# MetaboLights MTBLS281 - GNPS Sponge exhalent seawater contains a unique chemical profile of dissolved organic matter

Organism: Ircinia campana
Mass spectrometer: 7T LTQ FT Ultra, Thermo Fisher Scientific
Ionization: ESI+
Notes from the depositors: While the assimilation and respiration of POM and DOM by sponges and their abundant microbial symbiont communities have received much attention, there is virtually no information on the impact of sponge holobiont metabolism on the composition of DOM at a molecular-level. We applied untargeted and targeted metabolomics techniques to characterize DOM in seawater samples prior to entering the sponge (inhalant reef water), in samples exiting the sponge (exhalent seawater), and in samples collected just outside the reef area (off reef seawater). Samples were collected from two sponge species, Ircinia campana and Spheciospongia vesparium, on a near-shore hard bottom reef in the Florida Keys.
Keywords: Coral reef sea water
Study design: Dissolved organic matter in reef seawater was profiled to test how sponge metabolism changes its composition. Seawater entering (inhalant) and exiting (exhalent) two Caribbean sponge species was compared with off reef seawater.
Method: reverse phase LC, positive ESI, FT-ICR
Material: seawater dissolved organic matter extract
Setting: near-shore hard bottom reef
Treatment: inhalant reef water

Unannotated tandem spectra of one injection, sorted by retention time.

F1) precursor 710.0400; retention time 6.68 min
508.2691 (11)
630.1252 (10)
665.3194 (12)
666.2703 (25)
673.0284 (19)
673.8337 (15)
690.7964 (37)
691.3925 (92)
692.1398 (100)
692.9667 (20)

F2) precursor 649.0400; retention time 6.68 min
586.0480 (12)
595.3422 (12)
604.3926 (10)
605.2191 (20)
612.4075 (8)
613.1990 (9)
630.1412 (91)
631.1498 (100)
632.3132 (9)
640.2093 (12)

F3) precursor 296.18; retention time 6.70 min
161.1714 (7)
232.1098 (11)
234.0841 (9)
236.0605 (14)
250.0975 (14)
252.1040 (11)
260.0517 (13)
277.2360 (9)
278.1436 (100)
279.0428 (18)

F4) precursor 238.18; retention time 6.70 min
138.0499 (6)
178.1648 (79)
192.1263 (16)
193.0420 (7)
194.0736 (13)
196.0253 (6)
205.9520 (6)
210.0680 (13)
219.9955 (100)
221.0017 (14)

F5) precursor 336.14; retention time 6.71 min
120.9889 (7)
203.9402 (12)
274.2851 (10)
290.0589 (14)
292.1367 (12)
300.1931 (14)
304.1677 (6)
318.1793 (100)
319.0518 (17)
336.1397 (7)

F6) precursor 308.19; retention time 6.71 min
245.1180 (26)
246.1228 (10)
248.2079 (13)
262.0773 (22)
263.1376 (14)
264.1140 (14)
280.1752 (10)
289.2554 (11)
290.1118 (100)
291.0829 (33)

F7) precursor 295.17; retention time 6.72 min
161.0358 (44)
235.1629 (7)
249.1112 (13)
250.1138 (6)
251.1234 (13)
259.1172 (7)
263.0518 (9)
276.2511 (17)
277.1133 (100)
277.9922 (16)

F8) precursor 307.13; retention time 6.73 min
245.1389 (15)
247.1175 (9)
248.0301 (12)
261.1197 (18)
262.1445 (13)
263.2162 (15)
271.0879 (8)
288.1276 (42)
289.1085 (100)
290.2224 (21)

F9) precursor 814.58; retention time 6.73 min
620.3367 (16)
621.9426 (12)
638.3457 (15)
752.3126 (31)
770.2050 (30)
778.1669 (24)
779.0676 (16)
784.3834 (13)
796.1500 (100)
797.0845 (38)

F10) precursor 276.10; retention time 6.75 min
188.0112 (5)
201.9576 (6)
203.1441 (5)
216.0713 (18)
230.0806 (18)
232.1457 (14)
248.0089 (10)
257.0776 (7)
258.0594 (100)
259.0512 (11)

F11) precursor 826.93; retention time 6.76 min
425.0788 (16)
637.0011 (15)
740.5083 (16)
746.9127 (14)
782.3555 (24)
783.3369 (13)
790.0406 (24)
790.7871 (28)
808.3095 (100)
809.2288 (45)

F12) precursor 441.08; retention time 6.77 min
379.1950 (7)
394.9923 (12)
396.1176 (12)
397.0605 (11)
404.0691 (10)
405.0018 (18)
412.1386 (5)
422.1390 (45)
423.0255 (100)
424.0260 (22)

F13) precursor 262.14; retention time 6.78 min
202.0321 (8)
215.9932 (11)
217.0299 (7)
218.0127 (8)
219.9675 (12)
232.0627 (5)
233.0750 (8)
234.1282 (9)
244.0492 (100)
245.1228 (20)

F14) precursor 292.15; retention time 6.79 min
230.1482 (9)
232.0343 (7)
246.0652 (14)
247.1091 (10)
248.0726 (14)
256.0706 (9)
264.1849 (15)
273.1356 (14)
274.1007 (100)
275.0636 (27)

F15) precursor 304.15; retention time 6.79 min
141.9576 (79)
230.1718 (35)
244.1613 (13)
258.2111 (21)
260.1152 (31)
268.2494 (14)
276.0648 (14)
285.2349 (13)
286.0941 (100)
287.0869 (53)

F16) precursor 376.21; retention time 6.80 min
316.1253 (8)
330.0613 (10)
331.1185 (12)
332.1391 (11)
340.0480 (13)
340.9575 (11)
348.3233 (6)
357.1820 (19)
358.1246 (100)
359.0676 (48)

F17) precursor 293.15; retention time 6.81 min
231.2079 (6)
247.0559 (16)
248.1676 (7)
249.1578 (14)
257.0812 (7)
261.0363 (6)
265.0605 (7)
274.1294 (9)
275.0463 (100)
276.0945 (16)

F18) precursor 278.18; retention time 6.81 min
204.0169 (8)
218.0772 (9)
232.1354 (26)
233.0121 (9)
234.1503 (11)
236.0562 (6)
242.1014 (7)
250.0347 (10)
260.0697 (100)
261.0845 (18)

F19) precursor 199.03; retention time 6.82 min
69.0032 (15)
82.9455 (27)
95.0728 (13)
97.0002 (30)
106.9575 (21)
111.0710 (14)
120.9306 (16)
153.1113 (17)
157.9054 (25)
180.9577 (100)

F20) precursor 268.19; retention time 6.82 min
194.1693 (8)
206.1557 (4)
208.0664 (5)
222.1182 (14)
224.1392 (6)
232.0812 (5)
236.1235 (7)
240.2081 (5)
250.0682 (100)
250.9972 (14)

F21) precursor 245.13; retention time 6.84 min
145.0197 (20)
158.0485 (98)
184.0666 (11)
185.1427 (10)
199.1192 (41)
201.1006 (31)
213.1884 (12)
217.0509 (19)
227.0186 (100)
228.0860 (24)

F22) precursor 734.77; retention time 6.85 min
465.2160 (8)
637.6611 (10)
672.2984 (8)
681.3803 (9)
690.2907 (26)
691.3880 (22)
699.2005 (20)
716.1802 (100)
717.1320 (56)
725.2340 (13)

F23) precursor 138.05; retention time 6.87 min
68.8799 (11)
81.9345 (15)
95.0039 (16)
96.0223 (100)
96.8609 (19)
102.0505 (11)
110.0247 (38)
111.0323 (29)
119.9017 (64)
120.9906 (30)

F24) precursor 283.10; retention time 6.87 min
209.0276 (33)
222.0573 (9)
223.0714 (8)
237.0625 (13)
238.0527 (6)
239.0597 (18)
255.1574 (7)
264.0694 (36)
265.0952 (100)
266.0351 (10)

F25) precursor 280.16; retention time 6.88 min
202.1306 (5)
215.0779 (49)
220.1258 (4)
220.9611 (13)
234.1303 (11)
236.1362 (9)
244.0861 (15)
252.1664 (5)
262.0936 (100)
263.1748 (8)

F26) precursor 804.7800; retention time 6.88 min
403.3976 (14)
742.3270 (13)
743.5475 (12)
768.1498 (28)
769.0062 (19)
777.4142 (12)
786.0901 (100)
786.6456 (45)
787.2273 (33)
795.2689 (15)

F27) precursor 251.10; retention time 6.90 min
191.0567 (2)
204.0828 (2)
205.0327 (6)
207.1388 (3)
208.1968 (4)
215.0097 (2)
223.0604 (3)
232.0800 (9)
233.0526 (100)
234.0000 (4)

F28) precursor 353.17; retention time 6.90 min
219.0722 (49)
307.0715 (10)
308.0797 (9)
309.0446 (8)
317.1058 (9)
321.2204 (6)
334.2119 (9)
335.0923 (100)
336.0899 (19)
353.1710 (15)

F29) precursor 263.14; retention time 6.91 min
203.1165 (5)
216.9795 (9)
219.0624 (9)
220.9316 (7)
233.0259 (7)
234.0475 (6)
235.0762 (9)
244.1427 (6)
245.0739 (100)
246.0921 (16)

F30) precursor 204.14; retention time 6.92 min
92.9423 (18)
107.0567 (11)
108.9458 (11)
125.9191 (18)
134.9522 (65)
167.9658 (16)
169.0525 (73)
176.0321 (9)
186.0517 (100)
187.0506 (46)
